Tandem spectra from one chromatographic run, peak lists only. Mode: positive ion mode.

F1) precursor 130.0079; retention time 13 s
Mass: 97.0076,88.9526,120.0235,102.0219,107.0008,120.0324,78.9972,106.0040,101.0251,106.9632
relative abundance: 100.0,23.7,23.3,23.1,22.8,10.3,9.0,8.1,7.5,6.9

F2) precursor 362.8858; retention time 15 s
Mass: 90.9767,158.9642,226.9517
relative abundance: 100.0,49.6,13.0

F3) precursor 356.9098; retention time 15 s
Mass: 90.9767,220.9348,288.9217,320.8593
relative abundance: 100.0,66.5,24.7,2.9

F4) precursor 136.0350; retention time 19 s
Mass: 122.0194,113.0190,136.0349,99.0033,84.9598,97.0077,91.0543,102.9704,76.9281,111.0233
relative abundance: 100.0,42.0,28.9,15.8,13.3,11.3,10.7,3.9,3.4,3.3

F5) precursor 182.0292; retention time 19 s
Mass: 159.0133,113.9638,131.9743,159.9693,130.9820,144.9976,116.9662,141.9588,72.9374,156.9976
relative abundance: 100.0,74.5,39.0,17.7,16.2,13.7,13.0,12.7,7.6,7.1

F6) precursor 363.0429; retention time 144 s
Mass: 353.0593,363.0437,335.0481,208.0394,226.0501,317.0363,84.9598,354.0618,180.0444,344.0529
relative abundance: 100.0,56.6,30.9,27.2,17.2,9.6,8.4,8.2,7.8,6.9

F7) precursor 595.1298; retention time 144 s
Mass: 317.0467,485.3037,371.0694,318.0497,301.0725,344.0549,237.1119,555.7587,353.0567,335.0455
relative abundance: 100.0,15.3,11.0,6.0,4.6,4.4,3.7,3.4,3.4,2.9

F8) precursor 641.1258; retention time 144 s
Mass: 371.0702,353.0597,363.0432,613.1288,335.0473,381.0549,595.1250,372.0739,208.0401,456.1096
relative abundance: 100.0,75.1,41.8,22.0,21.1,11.9,11.6,3.7,3.6,2.8

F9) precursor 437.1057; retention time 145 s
Mass: 279.0909,204.0438,371.0701,124.0871,156.0111,353.0593,298.0645,280.0933,108.0444,335.0486
relative abundance: 100.0,51.3,47.4,36.3,26.3,21.5,18.4,15.9,14.8,6.0

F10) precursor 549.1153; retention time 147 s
Mass: 279.0906,204.0438,124.0869,156.0114,108.0444,280.0929,213.1133,92.0494
relative abundance: 100.0,43.6,16.3,15.6,6.0,5.9,2.9,2.0

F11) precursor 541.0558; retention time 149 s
Mass: 156.0114,271.0315,108.0443,92.0494,116.0276,272.0341,157.0150
relative abundance: 100.0,58.8,17.0,8.7,3.6,3.3,2.9

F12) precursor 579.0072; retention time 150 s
Mass: 345.0002,308.9865,363.0115,301.0732,579.0007,310.1076,272.0012,290.0112,326.9901,156.0115
relative abundance: 100.0,31.0,23.6,16.1,15.6,12.0,11.0,10.9,10.0,8.4

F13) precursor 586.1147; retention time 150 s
Mass: 271.0316,156.0114,314.9952,108.0444,272.0341,315.9992,92.0495,116.0277
relative abundance: 100.0,82.6,19.0,9.8,6.2,4.5,3.7,2.8

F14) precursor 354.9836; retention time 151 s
Mass: 345.0002,290.0110,326.9891,272.0021,346.0054,58.9955,231.9947,308.8995
relative abundance: 100.0,13.4,10.2,9.2,9.0,6.4,4.9,4.9

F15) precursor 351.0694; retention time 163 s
Mass: 351.0694,205.0846,173.0947,90.9767,287.1069,228.1246,174.0979,282.9033,308.9559,300.9183
relative abundance: 100.0,45.8,42.1,9.5,3.6,2.0,1.6,1.5,1.3,1.2

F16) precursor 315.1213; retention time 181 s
Mass: 149.0598,232.9281,105.0336,250.9390,150.0631,80.9481,282.8644,202.7667,84.9598,64.8997
relative abundance: 100.0,15.7,15.6,14.6,3.2,2.4,2.2,2.2,2.1,2.1

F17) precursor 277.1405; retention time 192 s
Mass: 277.1400,213.9235,230.9565,212.9452,63.9510,102.9454
relative abundance: 100.0,48.6,19.5,7.3,5.3,5.1

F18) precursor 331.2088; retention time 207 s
Mass: 331.2086,149.0598,316.0807,317.0848,308.9008,105.0333,123.0833,226.0195,74.0979,91.9285
relative abundance: 100.0,31.5,11.8,10.4,3.6,2.5,1.9,1.8,1.8,1.6

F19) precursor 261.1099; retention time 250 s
Mass: 90.9766,261.1070,237.9081,84.9596,123.0802,199.1148,70.0653,99.8515,240.7629,62.9819
relative abundance: 100.0,92.8,13.4,6.0,6.0,5.9,5.7,5.6,5.6,5.3

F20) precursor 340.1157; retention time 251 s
Mass: 340.1154,296.1255,80.9480,290.0471,296.7672,336.1628,216.7977,189.7797,53.9659
relative abundance: 100.0,60.0,34.3,6.9,5.6,5.0,5.0,4.9,4.2

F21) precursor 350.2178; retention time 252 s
Mass: 90.9767,282.9051,232.9275,220.9348,271.0914,73.0559,136.0036
relative abundance: 100.0,12.2,5.7,5.7,5.3,5.0,4.4

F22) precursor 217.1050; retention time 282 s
Mass: 217.1051,80.9480,157.0261,176.9718,193.8638,148.0504,73.0175
relative abundance: 100.0,14.3,11.8,10.9,3.0,2.6,2.3

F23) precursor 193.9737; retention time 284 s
Mass: 135.0440,58.0656,107.0490
relative abundance: 100.0,30.0,5.1

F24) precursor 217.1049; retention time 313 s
Mass: 217.1051,80.9480,157.0261,176.9717,90.9766,155.0693,71.9640
relative abundance: 100.0,16.2,12.0,5.8,4.0,2.9,2.3

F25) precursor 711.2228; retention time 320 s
Mass: 398.0913,416.1016,316.0854,399.0945,334.0958,370.0598,417.1053,360.0753,346.0962,328.0850
relative abundance: 100.0,30.6,16.0,9.3,5.5,4.8,2.7,2.5,2.5,2.4

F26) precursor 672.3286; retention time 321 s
Mass: 268.0966,286.1070,314.1380,269.0998,287.1101,315.1414
relative abundance: 100.0,58.1,42.3,7.9,4.5,3.7

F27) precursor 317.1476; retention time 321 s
Mass: 270.1024,288.1128,269.0998,271.1049,287.1101,289.1153,268.0965,286.1069
relative abundance: 100.0,70.5,23.7,20.8,16.1,14.4,10.9,7.4

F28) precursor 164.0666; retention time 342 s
Mass: 100.0243,118.0345,140.0301,139.9825,116.9661,105.0336,131.9743,142.0258,113.9642,72.9375
relative abundance: 100.0,49.9,36.7,36.4,21.9,13.8,12.6,11.5,10.7,9.2

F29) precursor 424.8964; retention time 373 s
Mass: 90.9766,220.9346,288.9210,357.1476,288.8914,285.0752,331.0099,81.9063,142.1290,63.9588
relative abundance: 100.0,69.0,39.8,8.1,5.3,4.0,4.0,3.4,2.9,2.8

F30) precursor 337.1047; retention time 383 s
Mass: 337.1002,80.9480,250.9395,128.8703,140.0685,277.1757,158.1594,177.8772,249.1834,71.0112
relative abundance: 100.0,8.2,5.5,4.3,4.1,3.7,3.6,3.6,3.5,3.3

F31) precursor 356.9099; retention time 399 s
Mass: 90.9768,220.9348,288.9212,310.1436,158.9642,220.9550,64.9779
relative abundance: 100.0,59.2,24.6,4.2,2.8,2.6,2.5

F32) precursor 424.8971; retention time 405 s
Mass: 90.9767,220.9348,288.9214,89.0595,80.9480,101.0597,189.1932,204.9739,67.0897
relative abundance: 100.0,61.3,38.9,3.5,2.6,2.5,2.5,2.5,2.1

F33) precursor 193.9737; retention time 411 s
Mass: 135.0441,58.0656,107.0491
relative abundance: 100.0,29.8,3.6

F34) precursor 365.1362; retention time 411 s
Mass: 365.1368,90.9768,224.9383,321.0038,80.9481,82.9450,64.9782
relative abundance: 100.0,12.0,10.4,8.0,7.3,7.2,6.4

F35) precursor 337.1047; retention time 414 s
Mass: 337.1011,80.9480,232.9276,89.0597,74.9979
relative abundance: 100.0,14.1,4.6,3.2,3.1

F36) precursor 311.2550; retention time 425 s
Mass: 311.2558,90.9765,107.9670,266.0826,156.0764,98.9288,166.2001,80.1099
relative abundance: 100.0,12.6,10.9,9.3,7.3,7.1,6.8,5.8

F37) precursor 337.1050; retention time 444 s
Mass: 337.1013,80.9480,164.1750,298.6804,213.0430,59.0763,70.0199,69.0355
relative abundance: 100.0,16.0,3.9,3.8,3.7,3.6,3.4,3.0

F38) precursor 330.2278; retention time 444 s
Mass: 171.0141,239.1137,90.9767,307.2121,155.0194,220.9347,223.1188,153.0034,172.0139,64.9778
relative abundance: 100.0,57.6,41.5,30.3,22.7,20.6,15.5,15.3,7.0,4.8

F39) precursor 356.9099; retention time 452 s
Mass: 90.9767,220.9348,288.9206,158.9642
relative abundance: 100.0,59.3,19.0,2.6

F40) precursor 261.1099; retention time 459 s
Mass: 90.9767,261.1067,145.1020,53.0307
relative abundance: 100.0,32.4,3.2,2.1

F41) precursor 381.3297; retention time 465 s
Mass: 381.3297,145.0430,129.0481,363.3186,89.0602
relative abundance: 100.0,25.7,22.0,4.5,3.0

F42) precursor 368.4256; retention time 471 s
Mass: 368.4254,90.9767,324.3257,299.2347,180.1525,199.8341,277.9199,91.9259,53.0421,62.0679
relative abundance: 100.0,14.2,5.1,4.0,3.4,3.3,3.1,3.0,2.8,2.7

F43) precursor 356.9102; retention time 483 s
Mass: 90.9767,220.9348,288.9215,309.8984,181.8932,64.9778
relative abundance: 100.0,56.3,14.6,3.6,3.1,3.1

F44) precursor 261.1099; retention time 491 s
Mass: 90.9767,261.1065,194.0123,80.9483,155.9746,96.8544,194.9503,62.9656,52.9974
relative abundance: 100.0,71.8,10.0,9.1,8.9,6.8,6.8,6.0,5.0

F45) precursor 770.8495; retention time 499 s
Mass: 226.9518,158.9641,90.9767,184.0735,362.9265,430.9150,715.2206,487.0551,54.0354,69.0163
relative abundance: 100.0,56.2,47.4,25.1,15.2,6.1,4.2,3.6,3.1,2.8

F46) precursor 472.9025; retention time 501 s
Mass: 64.9778,200.9523,90.9768,184.8900,226.9524,158.9653,56.9965
relative abundance: 100.0,76.8,20.3,6.1,4.7,4.3,2.9

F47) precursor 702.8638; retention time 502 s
Mass: 226.9517,158.9643,90.9767,184.0735,362.9257,294.9368,514.4013,538.7545,188.1922,289.9937
relative abundance: 100.0,65.2,50.8,40.4,20.4,3.4,2.8,2.6,2.6,2.3

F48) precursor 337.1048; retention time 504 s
Mass: 337.1006,184.8893,200.8629,90.9766,80.9481,64.9779,201.7879
relative abundance: 100.0,49.9,7.3,7.2,7.0,5.0,4.9

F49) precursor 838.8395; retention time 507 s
Mass: 226.9519,158.9643,90.9766,184.0730,362.9264,430.9141,294.9385,133.0568,79.0465
relative abundance: 100.0,43.4,30.2,21.6,14.5,11.2,3.6,2.8,2.6

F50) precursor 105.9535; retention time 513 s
Mass: 64.0161,64.9276,65.0266,63.9355
relative abundance: 100.0,72.9,8.8,5.3

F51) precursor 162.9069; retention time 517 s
Mass: 105.0333,89.0598,116.0063,113.0639
relative abundance: 100.0,21.7,10.5,10.0

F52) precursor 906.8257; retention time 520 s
Mass: 226.9516,158.9643,90.9766,362.9270,430.9158,184.0736,687.5674,309.8759,657.4376,205.0198
relative abundance: 100.0,56.5,35.3,13.8,8.5,7.6,4.8,4.5,4.3,4.1

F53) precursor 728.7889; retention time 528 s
Mass: 252.8755,184.8888,320.8617,184.0730,388.8523,456.8374,606.7161,609.8781,623.6249,186.2291
relative abundance: 100.0,67.5,56.4,27.7,14.1,11.9,9.3,8.8,8.8,8.4

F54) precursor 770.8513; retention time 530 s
Mass: 226.9515,158.9642,90.9766,362.9258,430.9135,294.9392,59.0496,184.0726,510.7977
relative abundance: 100.0,58.3,49.7,18.7,7.0,4.2,3.2,2.9,2.1

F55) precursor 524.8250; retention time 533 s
Mass: 184.8890,252.8763,320.8635,185.8893,90.9766,253.8771,295.7347
relative abundance: 100.0,72.3,44.5,4.0,3.7,3.1,2.1

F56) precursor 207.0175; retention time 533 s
Mass: 165.1136,115.9641,133.9747,124.0870,166.0975,148.0871,80.9481,83.0606,184.0022,84.9598
relative abundance: 100.0,69.2,36.8,27.3,19.0,18.1,16.7,16.3,14.7,13.3

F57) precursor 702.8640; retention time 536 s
Mass: 226.9516,158.9642,90.9766,362.9269,385.3267,402.3575,401.3553,184.0729,105.0698,384.3253
relative abundance: 100.0,59.0,50.3,16.3,7.7,4.6,4.6,4.5,4.0,3.9

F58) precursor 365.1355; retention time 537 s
Mass: 129.9876,90.9767,365.1368,62.9821,184.8893,158.9642,80.9481,92.9809,160.9685,64.9779
relative abundance: 100.0,96.1,71.5,35.2,34.1,26.6,22.4,12.2,7.6,6.9

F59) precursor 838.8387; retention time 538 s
Mass: 226.9517,158.9642,90.9766,362.9262,430.9110,59.0496,184.0724,294.9407,777.7347,364.2632
relative abundance: 100.0,59.3,38.9,20.6,9.7,3.8,3.3,2.9,2.4,2.3

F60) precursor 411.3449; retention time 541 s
Mass: 411.3448,80.9480,90.9767,140.0682,107.9668,129.9877,158.9639,216.9229,184.8889,160.8724
relative abundance: 100.0,15.5,13.6,11.8,9.7,7.2,2.7,2.4,2.4,2.1

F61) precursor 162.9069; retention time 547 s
Mass: 105.0335,62.9822,162.9065,122.0708,62.9330
relative abundance: 100.0,55.6,32.8,31.9,21.7

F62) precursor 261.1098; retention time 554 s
Mass: 261.1088,80.9480,107.9667,69.8914,118.9238,82.9449,58.0660
relative abundance: 100.0,61.4,14.3,12.8,11.3,11.3,11.0

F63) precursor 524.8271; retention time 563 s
Mass: 184.8890,252.8759,320.8628,185.8887,80.0289,52.9541,90.9770
relative abundance: 100.0,82.8,45.8,6.0,4.9,4.7,4.7

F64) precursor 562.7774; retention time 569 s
Mass: 90.9766,158.9641,226.9522,456.8776,129.9875,471.5016,186.9098,223.2569,193.7782,162.2061
relative abundance: 100.0,55.6,16.9,5.6,5.6,5.2,4.4,4.3,4.0,3.8
